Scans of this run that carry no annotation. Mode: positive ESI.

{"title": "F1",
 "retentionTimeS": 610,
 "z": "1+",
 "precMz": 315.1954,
 "data": {"79.0544": 0.09,"81.0703": 0.12,"91.0544": 0.09,"93.0700": 0.14,"95.0856": 0.14,"105.0701": 0.10,"107.0855": 0.14,"119.0858": 0.10,"121.1013": 0.13,"131.0856": 0.14,"133.1014": 0.11,"145.1013": 0.11,"147.0805": 0.09,"157.1015": 0.09,"171.1170": 0.12,"187.1124": 0.19,"197.1331": 0.09,"213.1278": 0.09,"229.1948": 0.18,"255.1743": 0.09,"297.1850": 0.33,"315.1949": 1.00}}

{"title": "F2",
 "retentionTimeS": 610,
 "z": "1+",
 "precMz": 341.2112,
 "data": {"81.0702": 0.12,"83.0492": 0.16,"93.0702": 0.11,"95.0492": 0.12,"107.0856": 0.09,"119.0857": 0.11,"121.1011": 0.11,"133.1014": 0.10,"143.0855": 0.09,"145.1008": 0.09,"157.1014": 0.09,"171.1168": 0.17,"183.1171": 0.30,"197.1326": 0.37,"211.1475": 0.10,"225.1281": 0.23,"239.1431": 0.27,"243.1378": 0.32,"257.1537": 0.74,"267.1386": 0.22,"323.2018": 0.21,"341.2101": 1.00}}

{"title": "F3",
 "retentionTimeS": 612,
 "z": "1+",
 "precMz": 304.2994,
 "data": {"80.0499": 0.01,"91.0544": 0.39,"212.2376": 0.24,"304.2997": 1.00}}

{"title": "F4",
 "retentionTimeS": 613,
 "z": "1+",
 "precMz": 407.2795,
 "data": {"81.0702": 0.33,"83.0494": 0.41,"93.0700": 0.21,"95.0494": 0.31,"95.0857": 0.20,"105.0701": 0.15,"107.0856": 0.18,"109.0649": 0.17,"109.1014": 1.00,"119.0858": 0.12,"121.1013": 0.25,"123.1170": 0.19,"133.1017": 0.19,"135.1169": 0.24,"145.1014": 0.18,"151.1122": 0.23,"155.0709": 0.18,"157.1015": 0.13,"159.1173": 0.20,"177.1277": 0.12,"193.1590": 0.35,"389.2670": 0.14}}

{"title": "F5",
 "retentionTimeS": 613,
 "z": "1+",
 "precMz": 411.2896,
 "data": {"81.0701": 0.64,"83.0856": 0.24,"93.0701": 0.25,"95.0857": 1.00,"105.0700": 0.42,"107.0856": 0.39,"109.1013": 0.73,"119.0857": 0.27,"121.1012": 0.33,"123.1169": 0.99,"131.0857": 0.16,"133.1018": 0.20,"137.1327": 0.17,"145.1013": 0.27,"147.1172": 0.19,"149.0602": 0.21,"149.1324": 0.29,"157.1015": 0.17,"159.1170": 0.16,"163.1487": 0.21,"313.2150": 0.18,"369.2793": 0.17}}

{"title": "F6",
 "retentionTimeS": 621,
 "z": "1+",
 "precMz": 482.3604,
 "data": {"86.0966": 0.11,"104.1071": 1.00,"124.9999": 0.05,"184.0734": 0.14,"482.3616": 0.22}}

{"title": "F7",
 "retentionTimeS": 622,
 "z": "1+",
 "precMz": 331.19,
 "data": {"81.0701": 0.05,"95.0856": 0.06,"107.0858": 0.06,"109.0648": 0.05,"109.1014": 0.05,"121.1016": 0.08,"145.1011": 0.06,"149.0599": 0.31,"149.0961": 0.06,"159.1170": 0.04,"163.0754": 0.06,"163.1122": 0.04,"173.0968": 0.05,"177.0910": 0.09,"187.1118": 0.05,"191.1068": 0.13,"205.1226": 0.13,"213.1286": 0.06,"215.1073": 0.05,"229.1595": 0.05,"271.1692": 1.00,"331.1894": 0.28}}

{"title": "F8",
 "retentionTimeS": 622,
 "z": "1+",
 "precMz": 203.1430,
 "data": {"105.0699": 0.01,"119.0857": 0.03,"133.1010": 0.01,"143.0855": 0.01,"145.1013": 0.01,"155.0852": 0.01,"156.0937": 0.01,"157.1014": 0.05,"159.1176": 0.01,"161.0963": 0.01,"161.1327": 0.03,"170.1091": 0.11,"185.1326": 0.29,"203.1433": 1.00}}

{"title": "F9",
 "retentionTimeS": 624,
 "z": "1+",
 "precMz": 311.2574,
 "data": {"79.0545": 0.03,"81.0701": 0.11,"83.0857": 0.54,"85.1014": 0.07,"93.0699": 0.05,"95.0856": 0.10,"97.0648": 0.06,"97.1013": 0.46,"107.0856": 0.07,"109.1013": 0.05,"111.0806": 0.03,"111.1170": 0.14,"121.1012": 0.09,"123.1169": 0.03,"125.0961": 0.03,"125.1328": 0.03,"135.1169": 0.08,"139.1120": 0.02,"149.1328": 0.04,"163.1481": 0.02,"302.9773": 0.02,"311.2578": 1.00}}

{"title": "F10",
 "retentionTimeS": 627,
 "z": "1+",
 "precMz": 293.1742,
 "data": {"85.0648": 0.04,"107.0858": 0.02,"109.1015": 0.02,"111.0440": 0.05,"111.0806": 0.03,"119.0858": 0.02,"121.1013": 0.02,"125.0600": 0.02,"149.0963": 0.02,"153.0547": 0.11,"163.0386": 0.04,"163.1117": 0.03,"173.0965": 0.02,"177.0912": 0.02,"181.0496": 0.31,"191.1069": 0.07,"195.1017": 0.04,"209.1173": 0.38,"219.1018": 0.08,"237.1123": 1.00,"275.2005": 0.02,"293.1743": 0.49}}

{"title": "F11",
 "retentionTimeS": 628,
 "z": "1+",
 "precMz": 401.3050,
 "data": {"81.0700": 0.42,"93.0700": 0.20,"95.0856": 0.54,"105.0702": 0.18,"107.0855": 0.28,"109.1014": 0.37,"119.0857": 0.25,"121.1014": 0.35,"123.1169": 0.70,"133.1012": 0.31,"145.1015": 0.31,"147.1170": 0.20,"149.1326": 0.19,"159.1169": 0.23,"173.1326": 0.19,"175.1487": 0.23,"227.1796": 0.27,"257.1535": 0.25,"287.1998": 0.46,"313.2151": 0.21,"383.2954": 1.00,"401.3066": 0.23}}

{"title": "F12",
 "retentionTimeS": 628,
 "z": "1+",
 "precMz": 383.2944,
 "data": {"81.0703": 0.72,"83.0857": 0.23,"93.0700": 0.25,"95.0856": 0.73,"105.0702": 0.19,"107.0856": 0.63,"109.1012": 1.00,"111.0807": 0.23,"119.0858": 0.25,"121.1014": 0.50,"123.1174": 0.20,"131.0861": 0.22,"133.1016": 0.28,"135.1167": 0.17,"145.1014": 0.48,"147.1168": 0.29,"157.1012": 0.23,"159.1174": 0.28,"161.0965": 0.17,"173.1324": 0.17,"323.2005": 0.20,"365.2083": 0.20}}

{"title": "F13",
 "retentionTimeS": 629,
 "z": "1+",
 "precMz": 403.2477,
 "data": {"79.0544": 0.09,"91.0543": 0.08,"93.0700": 0.09,"95.0856": 0.65,"105.0700": 0.20,"107.0856": 0.17,"109.1012": 0.17,"119.0856": 0.16,"121.1014": 0.07,"123.0806": 0.11,"131.0857": 0.11,"133.1013": 1.00,"137.0962": 0.18,"149.0961": 0.14,"151.0756": 0.18,"161.1327": 0.48,"169.0862": 0.37,"177.0912": 0.15,"195.1017": 0.16,"213.1118": 0.12,"385.2376": 0.14,"403.2471": 0.22}}

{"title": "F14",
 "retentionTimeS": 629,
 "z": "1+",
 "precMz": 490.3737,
 "data": {"86.0966": 0.04,"104.1070": 1.00,"132.1020": 0.20,"490.3740": 0.98}}

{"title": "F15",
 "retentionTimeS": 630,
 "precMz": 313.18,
 "data": {"81.0700": 0.04,"83.0857": 0.03,"85.1013": 0.05,"91.0543": 1.00,"95.0856": 0.07,"97.1012": 0.02,"109.1013": 0.04,"121.1010": 0.01,"123.1169": 0.02,"133.1013": 0.02,"149.0235": 0.43,"193.0864": 0.03,"257.2488": 0.02,"313.1772": 0.38}}

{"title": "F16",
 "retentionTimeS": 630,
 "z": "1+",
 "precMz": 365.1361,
 "data": {"81.0703": 0.01,"93.0699": 0.02,"95.0857": 0.03,"99.0801": 0.01,"105.0703": 0.02,"107.0856": 0.02,"109.1012": 0.02,"119.0860": 0.03,"121.1015": 0.01,"125.0965": 0.02,"131.0852": 0.02,"133.1017": 0.02,"143.0856": 0.02,"145.1011": 0.02,"147.1173": 0.02,"151.0632": 0.01,"157.1011": 0.02,"159.1172": 0.05,"171.1170": 0.01,"213.1274": 0.02,"243.0992": 0.05,"365.1365": 1.00}}

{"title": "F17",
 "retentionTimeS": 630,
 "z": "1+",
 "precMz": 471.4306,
 "data": {"81.0701": 0.08,"84.0810": 0.03,"93.0697": 0.02,"95.0857": 0.06,"97.1013": 0.02,"107.0855": 0.04,"109.1012": 0.06,"114.0914": 0.41,"119.0855": 0.02,"121.1010": 0.03,"123.1169": 0.03,"131.1180": 0.42,"135.1169": 0.03,"137.1325": 0.02,"143.1181": 0.05,"149.1335": 0.03,"197.1646": 0.02,"199.1811": 0.05,"318.2797": 0.02,"335.3047": 0.05,"403.3683": 0.21,"471.4309": 1.00}}

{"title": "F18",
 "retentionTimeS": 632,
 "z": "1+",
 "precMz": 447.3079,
 "data": {"79.0545": 0.03,"81.0702": 0.06,"83.0860": 0.04,"95.0857": 0.06,"107.0856": 0.05,"109.1014": 0.03,"121.1017": 0.04,"123.0812": 0.05,"135.0807": 0.03,"135.1166": 0.04,"145.1016": 0.05,"147.1165": 0.03,"149.0234": 0.04,"149.0963": 0.03,"159.1174": 0.05,"183.0993": 0.04,"307.1890": 0.04,"447.3066": 1.00}}

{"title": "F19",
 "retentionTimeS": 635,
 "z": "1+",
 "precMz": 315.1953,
 "data": {"81.0702": 0.16,"93.0700": 0.13,"95.0856": 0.18,"105.0700": 0.15,"107.0858": 0.20,"109.0648": 0.12,"109.1016": 0.11,"119.0858": 0.15,"121.1010": 0.08,"131.0856": 0.07,"133.1011": 0.07,"135.0805": 0.12,"145.1014": 0.15,"149.0963": 0.13,"157.1010": 0.07,"159.1173": 0.07,"161.0965": 0.13,"163.1123": 0.13,"171.1178": 0.07,"209.1174": 0.80,"297.1866": 0.07,"315.1943": 1.00}}

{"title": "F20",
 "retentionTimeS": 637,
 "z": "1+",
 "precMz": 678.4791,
 "data": {"85.1014": 0.24,"86.0967": 0.03,"87.0440": 0.23,"89.0598": 1.00,"93.0702": 0.05,"107.0853": 0.03,"121.0650": 0.20,"123.0806": 0.03,"131.0701": 0.05,"133.0861": 0.74,"135.0805": 0.03,"147.0809": 0.15,"149.0964": 0.09,"163.1124": 0.03,"165.0914": 0.14,"175.0967": 0.05,"177.1129": 0.21,"184.0734": 0.29,"247.2056": 0.27,"291.2316": 0.37,"447.3453": 0.05,"661.4515": 0.12}}

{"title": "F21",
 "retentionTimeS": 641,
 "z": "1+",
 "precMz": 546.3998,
 "data": {"85.1014": 0.24,"87.0443": 0.10,"89.0598": 1.00,"93.0699": 0.05,"116.0708": 0.05,"121.0649": 0.34,"130.0500": 0.13,"133.0860": 0.79,"134.0808": 0.12,"135.0805": 0.06,"144.0660": 0.20,"147.0804": 0.12,"149.0965": 0.11,"165.0914": 0.23,"177.1123": 0.24,"190.0716": 0.16,"209.1173": 0.13,"247.2060": 0.28,"291.2318": 0.40,"335.2576": 0.10,"403.2331": 0.24,"529.3749": 0.25}}

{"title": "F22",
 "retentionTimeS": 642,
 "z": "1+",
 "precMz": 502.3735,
 "data": {"85.1014": 0.24,"87.0443": 0.08,"89.0599": 1.00,"91.0543": 0.03,"93.0701": 0.08,"121.0649": 0.52,"133.0861": 0.68,"135.0805": 0.07,"147.0804": 0.15,"163.1122": 0.07,"165.0912": 0.44,"177.1123": 0.18,"209.1177": 0.14,"247.2056": 0.17,"271.1546": 0.06,"291.2316": 0.45,"313.2735": 0.15,"315.1823": 0.03,"335.2586": 0.07,"359.2072": 0.57,"447.3459": 0.03,"485.3479": 0.36}}

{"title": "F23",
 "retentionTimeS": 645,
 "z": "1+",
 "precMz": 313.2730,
 "data": {"81.0701": 0.16,"83.0857": 0.10,"85.0649": 0.01,"85.1013": 0.22,"89.0597": 0.03,"93.0700": 0.02,"95.0856": 0.27,"97.1012": 0.06,"103.0753": 0.03,"105.0701": 0.01,"109.1012": 0.14,"111.1167": 0.01,"117.0908": 0.01,"121.1016": 0.02,"123.1168": 0.06,"137.1326": 0.03,"157.1021": 0.01,"159.1174": 0.01,"171.1168": 0.01,"239.2366": 0.05,"257.2475": 0.08,"313.2731": 1.00}}

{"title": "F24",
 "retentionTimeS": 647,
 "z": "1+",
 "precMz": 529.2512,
 "data": {"124.9374": 0.05,"198.9744": 1.00,"216.9857": 0.08,"313.2134": 0.13,"314.2768": 0.04,"355.2255": 0.01,"437.2041": 0.13,"511.2352": 0.01,"529.2496": 0.41}}

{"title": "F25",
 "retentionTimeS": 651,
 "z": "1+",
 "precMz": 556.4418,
 "data": {"81.0701": 0.03,"85.1014": 0.13,"87.0443": 0.05,"89.0598": 1.00,"97.1013": 0.03,"107.0855": 0.03,"117.0911": 0.05,"133.0861": 0.60,"173.0708": 0.03,"177.1122": 0.17,"177.1273": 0.03,"257.2471": 0.11,"321.9700": 0.03,"371.2275": 0.11,"400.9584": 0.03,"447.3488": 0.04,"539.4157": 0.13}}

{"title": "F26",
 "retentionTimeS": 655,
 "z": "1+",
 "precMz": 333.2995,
 "data": {"85.1013": 0.46,"89.0598": 1.00,"99.1170": 0.02,"107.0701": 0.07,"109.1017": 0.01,"113.1323": 0.01,"119.0856": 0.01,"122.9787": 0.01,"133.0859": 0.17,"139.8475": 0.01,"151.0967": 0.64,"200.9415": 0.01}}

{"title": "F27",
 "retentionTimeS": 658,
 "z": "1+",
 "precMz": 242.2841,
 "data": {"85.1013": 0.11,"200.2368": 0.01,"228.9651": 0.01,"242.2846": 1.00}}

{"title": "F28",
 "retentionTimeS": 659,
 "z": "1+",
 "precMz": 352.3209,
 "data": {"79.0545": 0.06,"81.0701": 0.61,"83.0857": 0.20,"93.0699": 0.10,"95.0856": 0.72,"97.1013": 0.16,"107.0856": 0.08,"109.1013": 0.46,"121.1012": 0.14,"123.1168": 0.24,"133.1014": 0.06,"135.1169": 0.10,"137.1327": 0.14,"141.1275": 0.07,"149.1327": 0.07,"153.1274": 0.06,"161.1322": 0.08,"187.1486": 0.06,"307.3001": 0.06,"317.2841": 0.17,"335.2943": 1.00,"352.3224": 0.20}}

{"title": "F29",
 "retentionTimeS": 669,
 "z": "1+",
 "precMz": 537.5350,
 "data": {"281.2949": 0.30,"282.2791": 1.00,"299.3054": 0.22,"537.5359": 0.06}}

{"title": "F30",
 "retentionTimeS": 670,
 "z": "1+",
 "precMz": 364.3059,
 "data": {"85.1014": 0.27,"89.0598": 1.00,"97.1021": 0.03,"107.0705": 0.04,"133.0861": 0.35,"151.0967": 0.81,"179.0916": 0.11,"207.8583": 0.02,"319.2843": 0.25,"347.2783": 0.04}}

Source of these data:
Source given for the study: environmental samples
Instrument: Q Exactive
Sample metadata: material: seawater dissolved organic matter; latitude and longitude as deposited: 34.85 N, 121.52 W; method: C18 reverse phase, positive ESI, Q Exactive; extract: PPL solid-phase extraction, methanol elution
Dataset: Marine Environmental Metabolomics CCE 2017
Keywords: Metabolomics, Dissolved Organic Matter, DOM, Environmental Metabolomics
